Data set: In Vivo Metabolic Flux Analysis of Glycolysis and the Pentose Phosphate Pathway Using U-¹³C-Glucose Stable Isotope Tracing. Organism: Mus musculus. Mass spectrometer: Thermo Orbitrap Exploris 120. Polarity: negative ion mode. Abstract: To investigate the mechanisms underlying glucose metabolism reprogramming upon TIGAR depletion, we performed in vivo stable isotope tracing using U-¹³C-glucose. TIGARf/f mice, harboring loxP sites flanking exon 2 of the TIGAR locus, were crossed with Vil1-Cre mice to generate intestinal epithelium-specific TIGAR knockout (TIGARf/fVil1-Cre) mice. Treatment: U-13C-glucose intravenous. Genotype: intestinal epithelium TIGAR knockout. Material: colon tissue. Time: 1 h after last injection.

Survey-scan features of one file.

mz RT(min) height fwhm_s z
180.8596 3.25 1.1e6 10 -
173.0091 3.25 1.1e6 5 -
152.9366 3.25 1.1e6 1 -
194.9058 3.26 1.5e6 3 -
220.0931 3.26 6.4e5 3 -
345.1779 3.26 4.1e5 3 1
134.0473 3.26 2.6e5 9 -
217.0830 3.26 1.5e6 2 -
134.8837 3.26 1.2e6 9 1
221.0529 3.26 4.8e5 5 -
167.0211 3.26 4.5e5 3 -
219.0897 3.26 3.8e5 3 -
110.8990 3.26 2.6e5 4 -
162.8394 3.26 5.4e5 5 -
218.0864 3.26 4.9e5 2 -
217.0484 3.27 9.1e5 3 -
110.9261 3.27 4.2e5 6 -
181.0718 3.27 3.3e5 3 -
285.0454 3.27 2.2e5 2 -
92.0345 3.28 8.8e5 4 -
219.0456 3.28 2.9e5 3 -
359.1248 3.28 2.7e5 4 -
92.9280 3.28 2.1e6 1 -
80.9652 3.28 1.1e6 1 -
838.0058 3.28 3.1e5 5 -
394.9902 3.29 1.3e6 3 1
129.0194 3.29 6.3e5 5 1
176.8592 3.29 2.9e5 3 -
135.8949 3.29 1.4e6 2 -
191.0197 3.29 5.4e5 6 -
87.0087 3.29 2.8e5 5 -
112.9232 3.29 2.1e5 4 -
337.0443 3.30 1.9e6 3 1
160.8420 3.30 5.9e5 10 -
140.9759 3.30 4.0e5 7 -
91.0311 3.30 2.7e5 7 -
92.0345 3.31 1.0e6 2 -
154.9474 3.31 3.6e5 7 -
134.8976 3.31 2.3e5 1 -
199.9539 3.31 2.2e5 7 -
198.9543 3.31 1.5e6 7 -
197.9580 3.31 3.6e5 7 -
257.9247 3.31 3.1e5 7 -
216.9649 3.31 2.7e5 8 -
172.9579 3.31 2.3e5 8 -
99.9258 3.31 4.3e5 6 -
195.9761 3.31 2.7e5 7 -
72.9431 3.31 2.0e5 8 -
319.0802 3.32 2.6e5 3 -
836.0087 3.33 2.4e5 6 -
87.0087 3.33 3.5e5 3 -
278.9284 3.33 2.4e5 8 -
87.9726 3.33 2.2e5 7 -
837.3402 3.33 2.0e5 7 -
259.9208 3.34 2.1e5 7 -
92.0345 3.34 1.2e6 3 -
158.9391 3.34 6.3e5 5 -
162.8394 3.34 4.8e5 2 -
277.9313 3.34 4.5e5 7 -
74.0247 3.34 3.9e5 2 -
146.0459 3.35 1.1e6 3 1
275.9353 3.35 7.0e5 7 -
314.9054 3.35 4.2e5 8 -
78.9590 3.35 2.2e5 7 -
128.0354 3.35 1.7e6 6 -
258.9210 3.35 9.9e5 7 -
70.9461 3.35 3.0e5 8 -
194.9058 3.35 1.1e6 4 -
116.0354 3.35 4.5e5 3 -
74.0247 3.35 3.9e5 2 -
142.9729 3.35 3.3e5 7 -
96.9696 3.35 2.6e5 7 -
302.0551 3.36 3.9e5 4 -
166.9838 3.36 3.8e5 9 -
297.0455 3.36 3.6e5 2 -
275.0540 3.36 2.1e6 8 1
182.9301 3.36 1.6e6 2 1
133.8871 3.36 5.8e5 2 -
330.9189 3.36 3.3e5 7 -
101.0244 3.36 2.7e5 9 -
241.0013 3.36 2.0e5 9 -
312.9083 3.37 8.9e5 8 1
149.0456 3.37 5.8e5 6 -
311.9120 3.37 2.9e5 8 -
350.1092 3.37 6.8e5 9 -
176.8593 3.37 3.6e5 5 -
179.8571 3.37 2.7e5 6 -
92.0345 3.38 1.2e6 6 -
146.8668 3.38 8.5e5 9 -
178.8588 3.38 7.2e5 10 -
306.0766 3.38 6.8e5 4 1
300.0395 3.38 3.1e5 5 -
173.0567 3.38 2.8e5 2 -
336.8984 3.38 2.8e5 8 1
300.9680 3.38 2.7e5 8 -
239.0773 3.38 1.4e6 8 1
116.9286 3.38 1.3e6 8 -
402.1172 3.38 1.3e6 3 1
232.9247 3.38 1.1e6 8 -
200.8061 3.38 9.1e5 1 -
144.8697 3.38 8.3e5 9 -
96.9221 3.38 5.6e5 4 -
208.9346 3.38 5.0e5 4 -
195.9058 3.38 4.7e5 2 -
108.9020 3.38 4.3e5 9 -
180.8559 3.38 3.0e5 10 -
148.8638 3.38 2.7e5 9 -
244.0938 3.38 2.7e5 2 1
178.8740 3.38 2.3e5 1 -
176.8768 3.38 2.2e5 1 -
210.9316 3.38 2.1e5 5 -
178.8563 3.38 2.1e5 2 -
196.0285 3.38 2.1e5 1 -
316.8902 3.38 2.0e5 2 -
99.0088 3.39 1.4e6 2 -
191.0197 3.39 7.3e5 5 1
174.8609 3.39 7.3e5 10 -
177.8600 3.39 6.9e5 2 -
198.8092 3.39 6.2e5 2 -
152.9366 3.39 5.6e5 6 -
170.8296 3.39 5.1e5 3 1
111.0088 3.39 4.6e5 6 -
268.8009 3.39 4.4e5 2 -
202.8033 3.39 4.2e5 2 -
272.8832 3.39 4.0e5 1 -
210.8423 3.39 3.9e5 2 -
284.7749 3.39 3.7e5 2 -
150.8867 3.39 2.8e5 2 -
257.8192 3.39 2.6e5 4 -
152.8837 3.39 2.4e5 3 -
208.8453 3.39 2.4e5 2 -
286.7720 3.39 2.3e5 2 -
179.9556 3.39 2.3e5 2 -
282.7779 3.39 2.2e5 2 -
138.8901 3.39 2.1e5 4 -
173.0091 3.39 2.0e6 3 -
142.9986 3.39 1.0e6 11 -
172.8302 3.39 9.1e5 3 1
82.9541 3.39 5.4e5 3 -
71.0139 3.39 4.8e5 5 -
112.9881 3.39 4.5e5 2 -
270.7980 3.39 4.1e5 1 -
85.0295 3.39 3.4e5 6 -
146.8635 3.39 2.9e5 2 -
102.0561 3.39 2.9e5 2 -
266.8039 3.39 2.7e5 2 -
236.7994 3.39 2.4e5 2 -
145.0143 3.39 2.2e5 3 -
258.8369 3.39 2.1e5 2 -
170.8333 3.40 1.8e6 3 -
94.9251 3.40 1.2e6 1 -
132.9002 3.40 1.2e6 4 -
153.8686 3.40 9.2e5 3 -
137.8919 3.40 8.8e5 4 1
189.8614 3.40 7.7e5 2 -
195.8108 3.40 7.7e5 4 -
186.9247 3.40 6.8e5 1 -
208.9859 3.40 4.3e5 5 -
98.9491 3.40 3.5e5 3 -
172.8320 3.40 3.2e5 3 -
191.8587 3.40 3.2e5 2 -
143.8686 3.40 2.6e5 2 -
226.0124 3.40 2.4e5 3 -
293.1757 3.40 2.1e5 9 -
144.8664 3.40 3.8e5 3 -
177.9032 3.40 3.3e5 2 -
194.9059 3.41 9.1e5 2 -
119.9470 3.41 7.6e5 3 -
190.8593 3.41 2.5e5 2 -
203.0231 3.41 3.3e5 5 -
146.9660 3.42 6.4e5 2 -
121.9441 3.42 2.6e5 2 -
146.9659 3.42 6.3e5 1 -
319.0802 3.42 2.6e5 4 1
217.0031 3.43 6.6e5 7 1
116.9725 3.43 3.6e5 2 -
98.9491 3.43 2.0e5 3 -
142.9986 3.44 9.5e5 3 -
179.0561 3.45 3.5e5 10 1
154.9474 3.45 3.5e5 2 -
172.9579 3.45 2.4e5 2 -
85.0043 3.45 7.1e5 5 -
132.9464 3.45 4.7e5 6 -
159.9654 3.45 3.6e5 2 -
185.0220 3.46 1.4e6 2 1
221.0307 3.46 9.8e5 1 1
235.9737 3.46 5.3e5 3 -
208.1191 3.46 4.9e5 1 -
234.9758 3.46 3.6e5 7 1
119.0170 3.46 3.5e5 1 -
283.1035 3.46 2.5e5 3 -
116.0717 3.46 2.4e5 15 -
201.0255 3.48 1.3e6 4 -
396.9794 3.48 3.3e5 8 -
71.8755 3.48 6.1e5 1 -
524.8544 3.48 2.1e5 5 -
310.9344 3.49 3.8e5 9 -
494.9565 3.49 3.7e5 6 1
299.0025 3.49 3.6e5 8 -
328.9005 3.49 4.3e5 6 -
408.9113 3.49 4.2e5 9 -
256.9722 3.49 2.7e5 4 -
436.9062 3.49 2.6e5 4 -
818.7855 3.49 2.3e5 5 -
92.0345 3.49 7.3e5 4 -
688.8090 3.49 4.8e5 11 -
338.9291 3.49 3.8e5 4 -
650.8716 3.50 1.7e6 3 -
748.8488 3.50 1.3e6 4 1
1038.7833 3.50 1.3e6 3 1
846.8263 3.50 1.2e6 3 1
552.8943 3.50 8.9e5 4 1
356.9411 3.50 7.9e5 4 1
944.8033 3.50 6.5e5 3 1
590.8321 3.50 3.0e5 12 -
426.8774 3.50 2.4e5 7 -
622.8315 3.50 2.4e5 5 -
428.8749 3.50 2.2e5 4 -
722.8062 3.50 2.1e5 4 -
202.0788 3.50 1.9e6 4 1
454.9176 3.50 1.2e6 4 1
71.8755 3.50 1.0e6 3 -
201.0709 3.50 4.2e5 4 1
72.0975 3.50 4.2e5 4 -
93.6484 3.50 3.2e5 3 -
604.8654 3.50 3.1e5 10 -
82.9839 3.50 2.8e5 2 -
120.0316 3.50 2.4e5 41 -
203.0866 3.51 1.1e6 4 -
82.7619 3.51 5.8e5 4 -
142.9752 3.51 4.3e5 5 -
588.8341 3.51 5.8e5 13 -
112.0517 3.51 4.6e5 8 -
506.8883 3.51 4.6e5 9 -
750.8485 3.51 2.4e5 2 -
330.8979 3.51 2.1e5 6 -
632.8602 3.51 2.1e5 4 -
651.8753 3.52 3.5e5 3 -
257.9694 3.52 2.2e5 4 -
632.8998 3.52 2.1e5 6 -
882.7649 3.53 8.5e5 8 1
630.9019 3.53 5.4e5 8 -
728.8790 3.53 4.6e5 8 -
982.7401 3.53 4.4e5 7 -
784.7881 3.53 9.1e5 9 -
156.9872 3.53 4.2e5 2 -
686.8109 3.54 1.0e6 11 -
980.7415 3.54 5.5e5 7 -
786.7862 3.54 5.2e5 9 -
826.8560 3.54 2.4e5 7 -
434.9479 3.55 8.0e5 9 -
532.9250 3.56 4.5e5 9 1
436.9458 3.56 2.4e5 9 -
336.9710 3.57 1.1e6 9 -
238.9939 3.57 6.6e5 10 -
92.0345 3.58 5.4e5 2 -
223.0823 3.58 5.2e5 2 1
112.0517 3.58 4.9e5 2 -
163.0612 3.58 2.1e5 2 -
419.0638 3.59 7.8e5 4 1
119.0170 3.59 3.3e5 2 -
195.0445 3.59 2.5e5 3 1
88.0404 3.60 4.5e5 3 -
115.0513 3.60 3.1e5 3 -
459.2210 3.60 2.3e5 3 1
85.0295 3.60 2.8e5 5 -
151.0183 3.60 2.7e5 3 -
223.0283 3.60 2.1e5 15 -
159.9654 3.61 4.4e5 9 -
132.9464 3.61 2.9e5 2 -
92.0345 3.61 5.5e5 11 -
221.0307 3.62 1.3e6 4 -
208.1190 3.62 5.7e5 4 1
235.9737 3.62 5.7e5 8 1
119.0170 3.62 4.7e5 3 1
242.0435 3.62 6.2e5 2 1
112.0517 3.63 4.8e5 13 -
670.8373 3.63 2.4e5 8 -
141.0170 3.63 2.0e6 4 -
768.8141 3.63 2.1e5 8 -
134.0472 3.64 3.5e5 12 -
201.1245 3.64 2.2e5 3 1
87.0087 3.65 2.5e5 3 -
102.0561 3.66 5.3e5 3 1
132.9464 3.66 2.9e5 5 -
87.0087 3.67 4.4e5 1 -
85.0043 3.67 5.4e5 10 -
154.9474 3.69 5.7e5 5 -
173.0568 3.69 5.7e5 3 1
99.0087 3.71 3.5e5 2 -
145.0143 3.71 2.4e5 2 -
142.9986 3.72 1.3e6 6 1
103.0037 3.72 4.3e5 3 -
196.9943 3.72 2.6e5 11 -
166.0292 3.72 1.1e6 2 1
154.9474 3.72 7.2e5 4 -
191.0197 3.72 4.4e5 3 -
71.0139 3.72 2.7e5 3 -
173.0092 3.72 9.5e5 2 -
172.9579 3.72 4.4e5 7 -
108.0294 3.72 4.0e5 2 -
158.9391 3.72 3.0e5 5 -
87.0087 3.73 1.6e6 4 1
242.0436 3.73 9.9e5 5 1
170.0459 3.73 4.6e5 4 -
179.0561 3.73 8.5e5 2 -
332.0988 3.73 3.2e5 3 1
262.0932 3.73 2.6e5 4 1
129.0194 3.74 1.1e6 8 -
101.0244 3.74 3.4e5 5 -
199.0014 3.74 2.8e5 4 -
89.0244 3.74 2.0e6 4 -
105.0193 3.74 1.8e6 5 -
146.0823 3.74 1.3e6 3 1
191.0197 3.74 4.7e5 3 -
220.1191 3.74 4.1e5 3 1
108.0294 3.74 3.8e5 3 -
163.0248 3.74 2.9e5 11 -
290.0882 3.74 2.8e5 4 -
103.0037 3.75 5.8e5 3 1
71.0139 3.75 3.3e5 3 -
139.0513 3.75 2.9e5 2 1
75.0088 3.75 2.6e5 6 -
179.0561 3.75 1.1e6 2 1
173.0091 3.75 9.2e5 2 1
173.0931 3.76 2.4e5 2 -
182.0571 3.76 2.1e5 4 -
226.9964 3.76 4.0e5 7 -
141.0170 3.77 1.6e6 2 -
300.0395 3.77 1.1e6 4 1
154.9474 3.77 6.2e5 3 -
217.0031 3.77 6.1e5 18 -
172.9579 3.77 4.6e5 2 -
141.0170 3.78 1.6e6 2 -
130.0510 3.78 1.3e6 2 1
116.9286 3.79 7.8e5 6 -
168.0244 3.79 6.6e5 1 -
166.0133 3.79 3.9e5 4 -
165.0054 3.79 2.3e5 4 -
126.0032 3.80 4.2e5 1 -
71.0139 3.80 4.1e5 2 -
221.9844 3.80 3.7e5 2 -
79.9573 3.80 2.6e5 1 -
173.0931 3.80 1.5e6 2 1
105.0194 3.80 6.1e5 3 -
194.9059 3.80 5.1e5 4 -
224.9590 3.80 3.7e5 2 -
115.0037 3.80 3.2e5 5 -
206.0105 3.80 2.5e5 2 -
208.9851 3.81 6.8e5 1 -
79.9573 3.81 1.4e6 1 -
612.9190 3.81 4.8e5 1 -
191.0197 3.81 4.2e5 3 -
466.1235 3.81 2.6e5 1 -
173.0932 3.82 7.8e5 1 -
574.9633 3.82 6.8e5 1 1
596.9451 3.82 4.4e5 1 -
449.9486 3.82 4.0e5 2 -
433.9745 3.82 3.4e5 1 -
335.0495 3.82 1.7e6 2 1
168.0181 3.82 6.7e5 2 -
558.9893 3.82 3.8e5 2 -
662.0221 3.82 3.5e5 2 -
824.9925 3.82 3.3e5 1 -
539.0031 3.82 2.3e5 2 -
809.0192 3.82 2.3e5 1 -
135.8948 3.82 2.1e5 2 -
134.8947 3.82 1.5e6 3 -
537.0073 3.82 1.1e6 2 -
787.0367 3.82 5.9e5 2 1
411.9925 3.82 5.7e5 2 -
912.0511 3.82 3.7e5 2 1
267.9461 3.82 3.5e5 1 -
248.9358 3.83 1.2e6 2 -
136.8917 3.83 5.2e5 2 -
133.0142 3.83 5.2e5 5 -
169.0253 3.83 3.2e5 2 -
75.0088 3.83 3.1e5 6 -
89.0244 3.83 1.6e6 4 -
71.0139 3.83 9.8e5 2 -
244.9395 3.83 7.3e5 4 -
226.9289 3.83 6.1e5 2 -
268.0939 3.83 2.8e5 2 -
999.1094 3.84 4.6e5 3 -
625.0684 3.84 2.4e5 3 -
874.0952 3.84 1.3e6 3 1
1005.1641 3.84 3.2e5 3 -
223.9326 3.84 3.2e5 3 -
749.0806 3.85 2.1e6 3 1
205.9221 3.85 4.6e5 4 -
626.0612 3.85 3.7e5 2 -
630.1208 3.85 2.1e6 2 1
624.0659 3.85 1.7e6 3 -
755.1354 3.85 1.2e6 3 1
880.1500 3.85 1.0e6 3 1
166.0179 3.85 2.2e5 2 -
128.0075 3.85 2.1e5 2 -
1011.2191 3.85 2.1e5 3 -
125.0045 3.86 1.5e6 3 -
191.0197 3.86 1.3e6 3 -
